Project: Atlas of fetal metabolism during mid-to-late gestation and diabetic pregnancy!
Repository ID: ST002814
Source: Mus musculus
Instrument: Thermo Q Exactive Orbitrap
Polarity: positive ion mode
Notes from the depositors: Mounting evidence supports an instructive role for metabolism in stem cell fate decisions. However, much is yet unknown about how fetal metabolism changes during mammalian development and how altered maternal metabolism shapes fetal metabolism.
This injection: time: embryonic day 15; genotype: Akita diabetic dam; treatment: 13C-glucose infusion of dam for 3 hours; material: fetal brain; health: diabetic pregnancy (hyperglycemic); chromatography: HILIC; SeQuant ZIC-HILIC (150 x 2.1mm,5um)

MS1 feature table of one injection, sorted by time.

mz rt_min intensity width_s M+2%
72.0810 12.73 1.1e4 20 -
118.0720 12.73 9.1e3 95 -
212.1046 12.78 9.0e4 71 -
212.1083 12.78 4.6e4 66 -
388.0202 12.78 2.9e4 23 -
407.0523 12.78 2.1e4 26 -
186.1227 12.78 2.0e4 56 -
382.0124 12.78 1.7e4 33 -
423.0295 12.78 1.5e4 26 -
266.0769 12.78 1.5e4 20 -
464.0011 12.78 1.5e4 13 -
289.0517 12.78 1.4e4 23 -
464.0151 12.78 1.3e4 33 -
216.1221 12.78 1.2e4 49 -
442.0200 12.78 1.1e4 13 -
118.0999 12.78 1.1e4 241 -
206.1014 12.78 9.5e3 144 -
187.0954 12.78 8.8e3 366 -
175.0547 12.84 5.1e4 20 -
402.1623 12.84 9.5e3 16 -
267.0701 12.84 9.4e3 16 -
370.2313 12.84 8.8e3 110 -
150.0753 12.84 8.0e3 364 -
175.1788 12.89 7.0e4 19 -
70.0647 12.89 3.5e4 16 -
123.5938 12.89 3.4e4 33 -
518.1672 12.89 1.2e4 13 -
176.0951 12.89 9.4e3 27 -
207.0499 12.89 8.1e3 16 -
201.1585 12.94 1.1e4 88 -
73.0631 12.94 1.0e4 26 -
172.1688 12.94 8.6e3 74 -
146.1168 12.94 8.5e3 344 -
226.1786 12.94 8.1e3 184 -
205.1173 12.94 7.6e3 71 -
245.1485 12.94 6.1e3 26 -
158.0916 13.00 1.7e5 33 -
238.1134 13.00 5.5e4 27 -
371.2102 13.00 5.4e4 16 -
130.0970 13.00 3.0e4 33 -
253.0948 13.00 2.2e4 30 -
179.0896 13.00 2.1e4 23 -
317.0578 13.00 2.1e4 23 -
235.0550 13.00 1.7e4 23 -
393.1920 13.00 1.5e4 17 -
74.0233 13.00 1.2e4 60 -
198.0962 13.00 1.1e4 63 -
313.0734 13.00 1.1e4 26 -
145.0964 13.00 9.5e3 330 -
384.2186 13.00 8.9e3 58 -
187.1068 13.00 8.5e3 102 -
180.0733 13.00 8.4e3 17 -
198.1482 13.00 7.5e3 30 -
621.6913 13.00 6.1e3 37 -
175.1117 13.05 1.7e5 33 -
219.0816 13.05 1.6e5 23 -
146.1644 13.05 8.5e4 536 -
349.2284 13.05 8.5e4 16 -
123.0399 13.05 8.4e4 510 -
175.1021 13.05 7.8e4 23 -
175.1498 13.05 6.8e4 23 -
219.1073 13.05 5.4e4 27 -
70.0649 13.05 4.4e4 23 -
295.0759 13.05 3.8e4 23 -
237.0797 13.05 3.4e4 26 -
213.0735 13.05 3.2e4 23 -
254.0908 13.05 3.0e4 30 -
259.0737 13.05 2.8e4 23 -
175.3030 13.05 2.6e4 26 -
212.1170 13.05 2.4e4 44 -
408.1862 13.05 2.0e4 20 -
391.0502 13.05 1.9e4 30 -
235.0967 13.05 1.3e4 23 -
157.1077 13.05 1.2e4 30 -
277.0715 13.05 1.1e4 30 -
200.1826 13.05 1.1e4 213 -
160.1072 13.05 1.1e4 86 -
202.1061 13.05 1.0e4 207 -
153.0499 13.05 9.9e3 34 -
240.1694 13.05 9.0e3 326 -
325.0455 13.05 8.5e3 13 -
338.3396 13.05 8.2e3 23 -
368.1938 13.05 8.1e3 16 -
295.1171 13.05 8.1e3 13 -
253.1785 13.05 7.9e3 361 -
175.0949 13.11 1.4e5 17 -
175.1283 13.11 6.6e4 33 -
212.0631 13.11 5.8e4 17 -
175.0858 13.11 5.2e4 20 -
175.1054 13.11 4.4e4 33 -
175.1373 13.11 3.1e4 36 -
165.0667 13.11 1.5e4 319 -
87.0785 13.11 1.1e4 23 -
317.0453 13.11 1.1e4 23 -
250.1788 13.11 8.7e3 177 -
415.2087 13.11 8.6e3 58 -
211.1683 13.11 8.5e3 223 -
169.0850 13.11 6.9e3 347 -
182.1166 13.11 6.9e3 74 -
175.1438 13.17 2.1e5 27 -
255.0960 13.17 8.1e4 30 -
175.1810 13.17 6.7e4 20 -
212.1138 13.17 2.8e4 40 -
275.0893 13.17 2.0e4 268 -
212.1776 13.17 1.5e4 30 -
125.0374 13.17 1.4e4 318 -
212.1194 13.17 1.2e4 24 -
621.4409 13.17 1.1e4 31 -
400.8846 13.17 1.0e4 55 -
184.1324 13.17 8.2e3 480 -
428.0340 13.17 8.2e3 71 -
297.0549 13.17 8.0e3 58 -
196.1168 13.17 7.9e3 276 -
271.2251 13.17 6.7e3 20 -
140.0205 13.17 6.5e3 41 -
187.1317 13.17 6.1e3 24 -
180.0434 13.22 3.7e4 282 -
175.0994 13.22 2.7e4 17 -
336.9131 13.22 1.1e4 17 -
621.3156 13.22 9.9e3 60 -
262.1420 13.22 9.3e3 297 -
216.1585 13.22 6.6e3 304 -
137.0703 13.28 2.1e5 34 -
164.0660 13.28 1.3e5 432 -
137.9831 13.28 3.7e4 306 -
332.0516 13.28 8.8e3 265 -
153.0902 13.28 8.1e3 354 -
104.0722 13.28 8.0e3 20 -
201.1226 13.28 6.6e3 307 -
113.0707 13.28 6.6e3 317 -
225.1217 13.28 6.3e3 286 -
162.9062 13.28 5.5e3 14 -
212.0592 13.33 6.6e4 27 -
320.2159 13.33 6.5e4 41 -
220.9239 13.33 1.9e4 185 -
124.0407 13.33 1.0e4 425 -
178.9852 13.33 1.0e4 130 -
354.0336 13.33 1.0e4 209 -
164.0076 13.33 9.4e3 79 -
236.9970 13.33 9.3e3 89 -
326.2359 13.33 9.0e3 34 -
118.0722 13.33 7.5e3 368 -
242.9057 13.33 7.5e3 140 -
99.0552 13.33 7.2e3 331 -
211.8475 13.33 6.5e3 62 -
142.9474 13.39 7.0e4 240 -
180.9032 13.39 9.5e3 175 -
252.6633 13.39 6.4e3 17 -
188.9567 13.39 5.5e3 98 -
495.0807 13.45 1.2e4 14 -
201.9718 13.45 1.2e4 185 -
200.1272 13.45 7.7e3 358 -
214.1789 13.45 6.9e3 283 -
151.0858 13.45 6.8e3 338 -
198.9422 13.45 6.4e3 126 -
213.1221 13.45 5.6e3 38 -
451.1165 13.50 8.7e4 21 -
473.0987 13.50 4.0e4 21 -
189.1042 13.50 3.4e4 14 -
189.1221 13.50 1.5e4 35 -
189.1475 13.50 1.1e4 38 -
242.9980 13.50 1.0e4 136 -
239.9310 13.50 9.9e3 227 -
212.3404 13.50 6.7e3 42 -
391.9580 13.50 6.3e3 80 -
135.0798 13.50 6.0e3 66 -
92.0706 13.50 6.0e3 235 -
112.0503 13.50 5.9e3 242 -
171.0877 13.50 5.9e3 105 -
91.0537 13.50 5.4e3 144 -
218.1093 13.50 5.2e3 24 -
190.1307 13.56 6.3e4 27 -
211.1156 13.56 4.3e4 24 -
189.1608 13.56 4.2e4 21 -
189.1425 13.56 2.9e4 21 -
189.1407 13.56 1.9e4 21 -
233.0974 13.56 1.3e4 24 -
189.0642 13.56 1.3e4 21 -
189.1460 13.56 1.2e4 44 -
189.0983 13.56 1.1e4 17 -
172.1079 13.56 9.1e3 77 -
134.0804 13.56 7.2e3 300 -
299.2561 13.56 4.5e3 66 -
212.1298 13.62 5.5e4 34 -
144.1124 13.62 4.0e4 27 -
400.2206 13.62 2.6e4 24 -
166.0635 13.62 2.1e4 436 -
163.0320 13.62 1.7e4 306 -
223.9530 13.62 1.5e4 202 -
290.0328 13.62 1.4e4 293 -
193.0007 13.62 9.5e3 167 -
322.9081 13.62 8.5e3 51 -
252.1289 13.62 8.5e3 21 -
202.1430 13.62 7.0e3 328 -
198.0063 13.62 6.7e3 126 -
331.0001 13.62 6.2e3 109 -
244.9315 13.62 6.0e3 55 -
203.0055 13.68 2.2e4 223 -
217.9487 13.68 1.5e4 271 -
218.9830 13.68 1.4e4 261 -
158.9211 13.68 8.9e3 195 -
222.9197 13.68 8.7e3 231 -
236.1112 13.73 5.2e3 147 -
284.1948 13.73 4.9e3 14 -
178.9020 13.73 4.7e3 25 -
212.0616 13.79 6.3e4 105 -
212.1345 13.79 1.3e4 28 -
216.1947 13.79 5.6e3 28 -
212.1237 13.85 3.1e4 52 -
360.9039 13.85 8.9e3 24 -
473.9733 13.85 7.4e3 24 -
104.0591 13.85 7.3e3 137 -
309.1637 13.85 6.1e3 173 -
262.8866 13.91 9.5e4 28 -
274.9576 13.91 8.7e4 24 -
284.8684 13.91 5.0e4 24 -
279.9131 13.91 4.9e4 28 -
306.8502 13.91 2.0e4 24 -
325.8946 13.91 1.3e4 24 -
300.8421 13.91 1.0e4 24 -
469.0178 13.91 9.6e3 24 -
278.8602 13.91 7.0e3 21 -
366.9084 13.91 6.9e3 21 -
143.0477 13.91 6.5e3 283 -
320.9263 13.91 6.4e3 21 -
495.9548 13.91 6.1e3 14 -
495.8453 13.91 6.0e3 21 -
344.9266 13.91 5.3e3 18 -
118.0816 13.96 4.9e3 201 -
244.2256 13.96 4.6e3 46 -
225.1947 13.96 4.6e3 53 -
259.9357 13.96 4.5e3 14 -
270.1794 14.03 8.2e3 238 -
258.2048 14.03 5.1e3 14 -
213.1308 14.03 5.1e3 14 -
104.0821 14.09 6.7e3 204 -
274.1744 14.09 6.7e3 141 -
103.1229 14.09 6.6e3 280 -
227.1988 14.09 4.8e3 25 -
272.2567 14.09 4.2e3 14 -
212.0534 14.14 2.0e4 39 -
279.0916 14.14 4.8e3 49 -
218.1093 14.14 4.4e3 14 -
306.1792 14.14 4.0e3 28 -
342.1998 14.20 8.1e3 109 -
130.1082 14.20 7.8e3 25 -
286.1997 14.20 4.5e3 35 -
316.1597 14.20 3.9e3 35 -
337.8969 14.26 1.6e5 28 -
354.9234 14.26 1.1e5 25 -
342.8523 14.26 4.4e4 28 -
359.8787 14.26 4.0e4 28 -
364.8341 14.26 3.8e4 28 -
212.0099 14.26 2.8e4 18 -
386.8157 14.26 1.5e4 22 -
400.8939 14.26 1.2e4 25 -
405.8477 14.26 7.4e3 25 -
172.1091 14.26 5.0e3 39 -
382.1978 14.26 4.7e3 68 -
468.8556 14.26 4.5e3 14 -
548.9833 14.26 4.5e3 18 -
113.0595 14.26 4.0e3 21 -
212.1141 14.32 1.9e4 21 -
212.0769 14.32 1.3e4 67 -
277.0932 14.32 8.7e3 252 -
274.2721 14.32 5.3e3 75 -
408.7977 14.32 4.5e3 18 -
212.1766 14.38 2.7e4 32 -
187.1319 14.44 5.6e3 75 -
140.0205 14.44 4.8e3 39 -
314.1773 14.44 4.1e3 21 -
212.0579 14.50 4.7e4 21 -
212.3403 14.50 6.3e3 74 -
154.0854 14.50 5.7e3 179 -
118.0902 14.50 5.2e3 25 -
161.0913 14.50 4.6e3 21 -
246.2415 14.50 4.4e3 21 -
220.1316 14.55 5.2e3 102 -
353.2047 14.55 4.5e3 57 -
84.0446 14.55 4.5e3 106 -
193.0938 14.61 7.4e4 266 -
261.1194 14.61 3.8e4 311 -
313.9813 14.61 4.9e3 96 -
304.9349 14.61 4.8e3 71 -
244.9316 14.61 4.8e3 28 -
156.1375 14.61 4.7e3 28 -
152.0698 14.61 4.4e3 14 -
415.2084 14.68 4.5e3 32 -
377.9235 14.68 4.5e3 57 -
83.0605 14.68 4.4e3 42 -
338.3397 14.68 4.2e3 18 -
156.9898 14.73 6.9e3 102 -
100.0392 14.73 4.8e3 78 -
81.0172 14.73 3.9e3 21 -
121.9726 14.73 3.8e3 25 -
104.0669 14.79 4.2e3 81 -
272.2566 14.79 3.7e3 28 -
434.8894 14.85 2.3e4 28 -
417.8627 14.85 1.1e4 25 -
497.8850 14.85 8.4e3 18 -
439.8454 14.85 8.1e3 21 -
394.1868 14.85 4.4e3 42 -
209.0678 14.91 4.2e4 242 -
118.0901 14.91 4.6e3 29 -
119.0852 14.91 3.8e3 39 -
135.0798 14.97 5.4e3 99 -
241.0844 14.97 4.9e3 85 -
308.0890 14.97 4.6e3 46 -
206.1381 14.97 4.5e3 28 -
212.1770 15.03 2.5e4 36 -
178.9021 15.03 4.4e3 81 -
221.0727 15.03 4.0e3 28 -
274.0553 15.09 1.8e4 285 -
227.1990 15.09 4.7e3 21 -
445.0526 15.09 4.3e3 25 -
140.9584 15.15 4.7e3 71 -
149.0590 15.15 4.7e3 71 -
193.1425 15.15 4.4e3 64 -
212.1278 15.20 5.8e4 85 -
197.0079 15.20 8.9e3 252 -
352.9350 15.20 5.3e3 21 -
174.0752 15.20 5.0e3 18 -
122.0059 15.27 3.4e4 306 -
136.9455 15.27 3.9e3 21 -
212.1165 15.32 1.4e4 64 -
124.0034 15.32 5.2e3 50 -
139.0747 15.32 4.4e3 96 -
352.9189 15.32 4.0e3 32 -
212.0802 15.39 2.2e4 213 -
212.1364 15.39 1.6e4 63 -
454.8667 15.39 7.1e3 245 -
186.1844 15.39 4.0e3 53 -
121.9726 15.44 4.5e3 63 -
234.0886 15.44 4.4e3 35 -
306.1792 15.44 4.1e3 39 -
155.0694 15.44 3.7e3 18 -
212.1246 15.50 4.2e4 21 -
202.0675 15.50 1.6e4 259 -
325.9585 15.50 5.1e3 119 -
384.9032 15.50 4.9e3 46 -
140.9964 15.50 4.2e3 22 -
353.2048 15.50 3.8e3 56 -
82.0139 15.50 3.7e3 21 -
203.0517 15.56 7.9e3 245 -
163.0744 15.56 4.8e3 138 -
171.9920 15.56 4.7e3 43 -
304.9349 15.56 4.7e3 32 -
81.0172 15.56 4.3e3 39 -
221.0158 15.62 1.1e4 285 -
545.9957 15.62 9.7e3 214 -
120.1015 15.62 6.9e3 189 -
331.9422 15.62 6.1e3 211 -
314.1775 15.62 4.6e3 39 -
161.9979 15.62 4.6e3 81 -
382.1979 15.62 4.6e3 67 -
251.0530 15.68 6.4e3 263 -
331.0001 15.68 5.5e3 105 -
347.9795 15.68 5.1e3 39 -
140.9583 15.68 5.1e3 18 -
159.1008 15.68 4.4e3 28 -
170.0919 15.73 4.9e3 35 -
161.0913 15.73 4.1e3 35 -
141.0502 15.80 3.6e4 330 -
157.0277 15.80 1.1e4 330 -
335.1555 15.80 7.5e3 270 -
316.9892 15.80 5.0e3 24 -
334.9591 15.80 4.6e3 50 -
198.9608 15.80 4.1e3 46 -
373.9428 15.86 1.4e4 179 -
432.8844 15.86 9.5e3 242 -
211.8472 15.86 6.1e3 162 -
223.9787 15.86 5.8e3 168 -
212.0741 15.91 1.7e4 46 -
118.0903 15.91 5.0e3 81 -
445.0525 15.91 4.8e3 56 -
205.1173 15.91 4.7e3 46 -
124.0034 15.97 5.1e3 45 -
195.9743 15.97 4.0e3 49 -
212.0097 16.03 1.7e4 70 -
212.0681 16.03 9.1e3 21 -
352.9692 16.03 6.5e3 211 -
286.1994 16.03 5.1e3 84 -
352.9190 16.03 4.6e3 90 -
216.1947 16.03 4.2e3 60 -
212.0588 16.09 5.8e4 31 -
257.9658 16.09 8.5e3 225 -
275.9765 16.09 7.9e3 218 -
104.0591 16.09 5.1e3 108 -
279.0916 16.09 5.0e3 99 -
252.0476 16.15 7.0e3 256 -
220.1317 16.15 4.4e3 28 -
179.1057 16.15 4.1e3 35 -
212.1756 16.20 3.1e4 105 -
190.1429 16.20 7.1e3 245 -
403.9352 16.20 7.0e3 200 -
143.0695 16.20 5.1e3 77 -
244.2255 16.20 5.0e3 158 -
198.1480 16.20 4.3e3 49 -
100.0392 16.20 4.3e3 31 -
240.0467 16.26 7.9e3 249 -
